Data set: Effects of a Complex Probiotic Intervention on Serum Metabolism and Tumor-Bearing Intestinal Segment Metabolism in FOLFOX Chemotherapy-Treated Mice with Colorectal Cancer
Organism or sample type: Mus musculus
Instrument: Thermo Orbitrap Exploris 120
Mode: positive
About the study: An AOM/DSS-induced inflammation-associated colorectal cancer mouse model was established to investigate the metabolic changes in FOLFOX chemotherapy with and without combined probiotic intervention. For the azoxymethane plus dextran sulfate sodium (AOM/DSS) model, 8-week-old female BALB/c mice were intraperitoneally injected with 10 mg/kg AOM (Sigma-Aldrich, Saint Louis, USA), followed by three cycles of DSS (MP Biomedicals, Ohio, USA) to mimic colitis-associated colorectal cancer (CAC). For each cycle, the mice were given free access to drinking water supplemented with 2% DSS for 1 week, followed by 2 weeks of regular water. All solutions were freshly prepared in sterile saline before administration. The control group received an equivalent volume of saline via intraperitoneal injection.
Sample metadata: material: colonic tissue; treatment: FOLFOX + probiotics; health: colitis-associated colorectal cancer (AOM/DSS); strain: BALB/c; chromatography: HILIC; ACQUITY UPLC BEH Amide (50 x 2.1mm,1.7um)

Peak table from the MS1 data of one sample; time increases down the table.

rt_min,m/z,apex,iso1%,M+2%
2.46,442.270,2.6e6,25,-
2.46,601.335,2.5e6,29,-
2.46,563.336,2.3e6,28,-
2.46,170.081,2.2e6,8,-
2.46,623.317,2.0e6,29,-
2.46,219.134,2.0e6,-,-
2.46,766.413,1.9e6,-,-
2.46,219.080,1.8e6,11,-
2.46,227.086,1.5e6,-,-
2.46,90.091,1.5e6,-,-
2.46,639.290,9.5e5,-,-
2.46,243.060,9.5e5,-,-
2.46,72.081,8.6e5,-,-
2.46,160.042,3.3e5,-,-
2.46,232.108,3.0e5,-,-
2.46,359.265,2.9e5,-,-
2.46,493.281,2.2e5,-,-
2.46,248.103,1.8e5,-,-
2.47,369.112,2.5e6,20,-
2.47,518.213,1.8e6,-,-
2.47,210.050,1.6e6,-,-
2.47,248.077,1.2e6,22,-
2.47,260.053,1.0e6,-,-
2.47,391.093,7.7e5,-,-
2.47,371.124,7.3e5,-,-
2.47,256.097,7.1e5,-,-
2.47,226.024,6.7e5,-,-
2.47,283.129,6.4e5,-,-
2.47,394.161,6.4e5,-,-
2.47,413.156,5.6e5,-,-
2.47,540.195,5.4e5,-,-
2.47,167.083,5.1e5,-,-
2.47,270.059,4.8e5,-,-
2.47,175.002,3.4e5,-,-
2.47,387.085,2.3e5,-,-
2.47,810.600,2.3e5,-,-
2.47,758.569,2.2e5,-,-
2.47,301.150,1.9e5,-,-
2.47,399.260,1.9e5,-,-
2.48,205.061,2.0e6,13,-
2.48,103.054,1.8e6,9,-
2.48,149.060,1.2e6,-,-
2.48,561.321,8.8e5,-,-
2.48,264.054,8.6e5,-,-
2.48,245.059,7.8e5,-,-
2.48,131.049,7.7e5,-,-
2.48,134.032,6.9e5,-,-
2.48,734.569,6.7e5,-,-
2.48,150.006,6.3e5,-,-
2.48,220.108,5.2e5,-,-
2.48,353.134,5.0e5,-,-
2.48,289.103,5.0e5,22,-
2.48,190.086,4.7e5,-,-
2.48,282.027,4.5e5,-,-
2.48,286.036,4.2e5,-,-
2.48,227.102,4.1e5,-,-
2.48,328.063,4.1e5,-,-
2.48,420.090,3.6e5,-,-
2.48,118.065,3.5e5,-,-
2.48,286.089,2.9e5,-,-
2.48,289.011,2.7e5,-,-
2.48,162.055,2.5e5,-,-
2.48,318.059,2.4e5,-,-
2.48,159.088,2.4e5,-,-
2.48,404.116,2.1e5,-,-
2.48,256.130,1.9e5,-,-
2.49,85.076,1.2e6,-,-
2.49,567.191,8.3e5,-,-
2.49,589.172,8.2e5,-,-
2.49,410.190,6.7e5,-,-
2.49,128.095,6.7e5,-,-
2.49,103.123,6.4e5,-,-
2.49,191.081,5.8e5,-,-
2.49,225.123,3.6e5,-,-
2.49,153.054,3.2e5,-,-
2.49,407.032,2.9e5,-,-
2.49,156.149,2.8e5,-,-
2.49,153.041,2.6e5,-,-
2.49,391.058,2.6e5,-,-
2.49,395.143,2.1e5,-,-
2.49,342.152,1.9e5,-,-
2.50,485.268,1.2e6,-,-
2.50,274.212,9.5e5,-,-
2.50,158.117,6.0e5,-,-
2.50,320.175,5.1e5,-,-
2.50,215.139,4.8e5,-,-
2.50,116.070,4.7e5,-,-
2.50,484.229,4.4e5,-,-
2.50,192.102,4.0e5,-,-
2.50,114.091,2.6e5,-,-
2.50,358.036,2.4e5,-,-
2.50,159.113,2.4e5,-,-
2.50,359.229,2.4e5,-,-
2.50,192.123,2.1e5,-,-
2.51,133.099,1.3e6,-,-
2.51,146.165,1.3e6,-,-
2.51,335.128,1.2e6,-,-
2.51,111.016,6.1e5,-,-
2.51,126.990,5.3e5,-,-
2.51,450.244,5.1e5,-,-
2.51,337.140,5.0e5,-,-
2.51,360.177,4.8e5,22,-
2.51,248.043,4.6e5,-,-
2.51,236.124,4.2e5,-,-
2.51,379.171,4.1e5,-,-
2.51,760.585,4.0e5,-,-
2.51,228.027,4.0e5,-,-
2.51,147.113,4.0e5,-,-
2.51,314.207,3.2e5,-,-
2.51,127.103,3.1e5,-,-
2.51,134.114,3.1e5,-,-
2.51,87.093,3.0e5,-,-
2.51,426.028,2.9e5,-,-
2.51,735.572,2.8e5,-,-
2.51,291.118,2.8e5,-,-
2.51,338.147,2.3e5,-,-
2.51,238.141,2.2e5,-,-
2.51,266.088,2.2e5,-,-
2.51,376.154,2.1e5,-,-
2.51,786.600,1.9e5,-,-
2.51,230.922,1.8e5,-,-
2.53,223.108,1.8e6,-,-
2.53,294.145,1.4e6,-,-
2.53,255.119,1.4e6,-,-
2.53,146.060,1.4e6,-,-
2.53,342.170,1.3e6,-,-
2.53,198.974,1.2e6,-,-
2.53,345.187,1.0e6,-,-
2.53,214.092,9.3e5,-,-
2.53,173.081,8.6e5,-,-
2.53,446.203,7.7e5,-,-
2.53,326.192,7.4e5,-,-
2.53,170.060,6.9e5,-,-
2.53,159.092,6.8e5,-,-
2.53,416.261,6.0e5,-,-
2.53,557.289,5.9e5,-,-
2.53,214.948,5.9e5,-,-
2.53,252.102,5.5e5,-,-
2.53,264.126,5.5e5,-,-
2.53,230.070,5.5e5,-,-
2.53,85.028,5.4e5,-,-
2.53,271.096,5.3e5,-,-
2.53,256.119,5.2e5,-,-
2.53,703.575,4.9e5,-,-
2.53,173.128,4.9e5,-,-
2.53,304.044,4.7e5,-,-
2.53,176.066,4.6e5,-,-
2.53,419.279,3.8e5,-,-
2.53,349.100,3.4e5,-,-
2.53,270.109,3.3e5,-,-
2.53,365.078,3.1e5,-,-
2.53,241.093,2.9e5,-,-
2.53,348.206,2.9e5,-,-
2.53,144.081,2.9e5,-,-
2.53,156.077,2.7e5,-,-
2.53,198.160,2.6e5,-,-
2.53,258.137,2.6e5,-,-
2.53,329.211,2.5e5,-,-
2.53,94.065,2.5e5,-,-
2.53,275.010,2.4e5,-,-
2.53,384.395,2.3e5,-,-
2.53,263.075,2.1e5,-,-
2.53,279.049,2.1e5,-,-
2.53,71.049,2.0e5,-,-
2.53,82.065,2.0e5,-,-
2.53,301.143,2.0e5,-,-
2.53,287.088,2.0e5,-,-
2.53,288.070,1.9e5,-,-
2.53,217.111,1.9e5,-,-
2.54,192.065,2.7e6,10,-
2.54,633.357,1.2e6,38,-
2.54,537.320,9.8e5,-,-
2.54,290.196,9.2e5,-,-
2.54,320.127,8.0e5,-,-
2.54,174.055,6.7e5,-,-
2.54,254.136,6.5e5,-,-
2.54,430.265,5.5e5,-,-
2.54,221.095,5.2e5,-,-
2.54,85.030,4.5e5,-,-
2.54,203.150,3.6e5,-,-
2.54,231.091,3.5e5,-,-
2.54,207.080,3.2e5,-,-
2.54,227.042,2.1e5,-,-
2.54,253.056,2.1e5,-,-
2.55,202.107,2.7e6,-,-
2.55,229.154,1.7e6,10,-
2.55,142.134,1.6e6,-,-
2.55,184.097,1.1e6,-,-
2.55,144.113,9.4e5,-,-
2.55,199.001,7.2e5,-,-
2.55,125.107,6.7e5,-,-
2.55,407.166,3.1e5,-,-
2.55,259.104,2.7e5,-,-
2.55,258.054,2.1e5,-,-
2.56,373.182,8.1e5,-,-
2.56,299.091,6.5e5,-,-
2.56,264.082,4.2e5,-,-
2.56,117.048,3.7e5,-,-
2.56,389.160,2.8e5,-,-
2.56,280.056,2.7e5,-,-
2.56,126.022,2.4e5,-,-
2.56,477.175,2.4e5,-,-
2.56,395.164,2.0e5,-,-
2.57,247.176,1.4e6,-,-
2.57,280.129,1.2e6,-,-
2.57,302.111,2.6e5,-,-
2.58,216.054,1.8e6,-,-
2.58,200.077,1.3e6,-,-
2.58,352.244,4.1e5,-,-
2.58,241.103,2.6e5,-,-
2.59,222.183,9.5e5,-,-
2.63,416.260,4.1e5,-,-
2.63,162.076,3.4e5,-,-
2.63,390.246,3.2e5,-,-
2.63,240.109,3.0e5,-,-
2.63,243.984,2.1e5,-,-
2.64,394.115,2.0e6,12,-
2.64,243.183,1.4e6,10,-
2.64,427.023,8.6e5,-,-
2.64,411.050,7.7e5,-,-
2.64,221.018,6.4e5,-,-
2.64,468.205,5.9e5,-,-
2.64,378.137,5.8e5,-,-
2.64,490.187,5.3e5,-,-
2.64,296.218,3.2e5,-,-
2.64,416.096,3.1e5,-,-
2.64,230.070,2.5e5,-,-
2.65,205.044,1.0e6,-,-
2.65,255.119,9.0e5,-,-
2.65,307.122,3.1e5,-,-
2.65,258.093,2.3e5,-,-
2.65,512.169,2.2e5,-,-
2.65,347.997,1.8e5,-,-
2.66,555.310,1.1e6,19,-
2.66,130.097,1.1e6,-,-
2.66,236.074,5.7e5,-,-
2.66,232.103,4.0e5,-,-
2.66,228.011,2.5e5,-,-
2.66,252.048,1.9e5,-,-
2.67,148.114,1.2e6,-,-
2.67,104.092,6.8e5,-,-
2.67,277.101,2.2e5,-,-
2.68,168.025,5.8e5,-,-
2.68,260.197,4.1e5,-,-
2.69,89.035,1.5e6,-,-
2.69,553.294,8.5e5,-,-
2.69,247.111,4.8e5,-,-
2.69,179.005,3.5e5,-,-
2.70,158.067,8.4e5,-,-
2.70,105.113,5.4e5,-,-
2.70,279.134,4.1e5,-,-
2.70,138.041,2.7e5,-,-
2.70,182.075,2.3e5,-,-
2.72,248.026,9.4e5,-,-
2.72,184.003,9.2e5,-,-
2.72,196.023,6.0e5,-,-
2.72,151.058,5.6e5,-,-
2.72,102.055,5.0e5,-,-
2.72,117.048,4.8e5,-,-
2.72,322.055,4.8e5,-,-
2.72,180.049,4.7e5,-,-
2.72,107.967,3.8e5,-,-
2.72,176.139,3.6e5,-,-
2.72,147.117,3.3e5,-,-
2.72,217.064,3.3e5,-,-
2.72,137.046,2.9e5,-,-
2.72,191.081,2.9e5,-,-
2.72,213.054,2.9e5,-,-
2.72,199.101,2.4e5,-,-
2.72,272.982,2.1e5,-,-
2.72,371.043,2.0e5,-,-
2.72,291.070,1.9e5,-,-
2.72,182.066,1.9e5,-,-
2.73,232.049,2.6e6,15,14
2.73,321.079,1.4e6,25,22
2.73,337.056,1.2e6,-,-
2.73,70.065,9.6e5,-,-
2.73,507.273,9.1e5,-,-
2.73,470.130,8.6e5,-,-
2.73,321.239,8.2e5,-,-
2.73,343.060,8.2e5,-,-
2.73,359.037,7.5e5,-,-
2.73,194.022,7.0e5,-,-
2.73,229.032,5.5e5,-,-
2.73,270.059,5.0e5,-,-
2.73,412.071,4.2e5,-,-
2.73,307.044,3.6e5,-,-
2.73,283.021,2.9e5,-,-
2.73,235.023,2.9e5,-,-
2.73,316.106,2.7e5,-,-
2.73,444.014,2.5e5,-,-
2.73,265.052,2.4e5,-,-
2.73,265.999,2.3e5,-,-
2.73,285.982,2.2e5,-,-
2.73,526.431,2.0e5,-,-
2.73,441.039,1.9e5,-,-
2.73,330.202,1.9e5,-,-
2.73,225.072,1.9e5,-,-
2.74,159.065,1.4e6,-,-
2.74,254.031,1.3e6,13,16
2.74,85.028,1.2e6,-,-
2.74,138.055,1.2e6,10,-
2.74,256.095,1.1e6,-,-
2.74,85.030,9.5e5,-,-
2.74,247.177,7.0e5,-,-
2.74,286.108,5.8e5,-,-
2.74,300.129,5.0e5,-,-
2.74,206.078,4.2e5,-,-
2.74,263.074,3.8e5,-,-
2.74,261.039,3.8e5,-,-
2.74,263.061,2.9e5,-,-
2.74,345.249,2.9e5,-,-
2.74,247.004,2.8e5,-,-
2.74,257.005,2.6e5,-,-
2.74,314.009,2.6e5,-,-
2.74,222.055,2.5e5,-,-
2.74,352.009,2.2e5,-,-
2.74,279.039,2.2e5,-,-
2.75,142.035,2.1e6,13,16
2.75,173.071,1.9e6,11,-
2.75,260.160,1.6e6,-,-
2.75,158.012,1.3e6,-,-
2.75,120.102,1.0e6,-,-
2.75,161.071,8.5e5,-,-
2.75,625.352,6.6e5,-,-
2.75,199.999,6.5e5,-,-
2.75,175.108,5.5e5,-,-
2.75,98.975,5.1e5,-,-
2.75,297.991,2.5e5,-,-
2.75,290.196,2.2e5,-,-
2.75,194.041,2.1e5,-,-
2.75,420.090,2.0e5,-,-
2.75,298.116,2.0e5,-,-
2.75,307.062,2.0e5,-,-
2.76,124.024,2.3e6,11,-
2.76,166.051,1.4e6,12,-
2.76,189.123,1.3e6,-,-
2.76,190.097,1.0e6,-,-
2.76,200.996,5.0e5,-,-
2.76,104.992,3.0e5,-,-
2.76,157.083,2.9e5,-,-
2.76,158.972,1.9e5,-,-
2.76,222.005,1.9e5,-,-
2.76,115.086,1.8e5,-,-
2.77,99.092,2.7e6,5,-
2.77,89.035,1.5e6,-,-
2.77,199.001,1.1e6,-,-
2.77,200.023,9.2e5,-,-
2.77,145.108,8.0e5,-,-
2.77,184.046,7.9e5,-,-
2.77,103.123,5.2e5,-,-
2.77,88.087,3.4e5,-,-
2.77,173.140,3.3e5,-,-
2.77,89.071,3.1e5,-,-
2.77,154.134,2.6e5,-,-
2.77,90.091,2.4e5,-,-
2.77,128.082,2.0e5,-,-
2.77,144.113,2.0e5,-,-
2.78,168.090,2.4e6,-,-
2.78,86.096,2.4e6,-,-
2.78,189.018,1.3e6,11,14
2.78,230.044,1.2e6,16,17
2.78,246.022,1.2e6,-,-
2.78,142.134,1.1e6,-,-
2.78,303.145,1.0e6,20,-
2.78,122.081,6.6e5,-,-
2.78,525.102,6.4e5,-,-
2.78,89.107,6.3e5,-,-
2.78,136.062,6.2e5,-,-
2.78,147.113,5.2e5,-,-
2.78,159.168,4.7e5,-,-
2.78,125.107,4.7e5,-,-
2.78,111.055,4.4e5,-,-
2.78,399.021,4.4e5,-,-
2.78,207.028,4.3e5,-,-
2.78,145.133,4.1e5,-,-
2.78,331.234,4.0e5,-,-
2.78,117.102,3.9e5,-,-
2.78,116.082,3.3e5,-,-
2.78,316.029,3.1e5,-,-
2.78,291.016,2.6e5,-,-
2.78,315.034,2.6e5,-,-
2.78,330.059,2.3e5,-,-
2.78,152.070,2.1e5,-,-
2.78,203.150,2.0e5,-,-
2.79,246.133,1.7e6,-,-
2.79,205.118,9.4e5,-,-
2.79,270.010,7.4e5,-,-
2.79,134.117,6.9e5,-,-
2.79,699.574,6.6e5,-,-
2.79,582.546,6.6e5,45,-
2.79,112.050,6.2e5,-,-
2.79,171.076,5.7e5,-,-
2.79,396.023,4.9e5,-,-
2.79,237.098,4.7e5,-,-
2.79,156.077,4.2e5,-,-
2.79,130.050,3.6e5,-,-
2.79,163.050,2.7e5,-,-
2.79,770.069,2.7e5,-,-
2.79,102.128,2.2e5,-,-
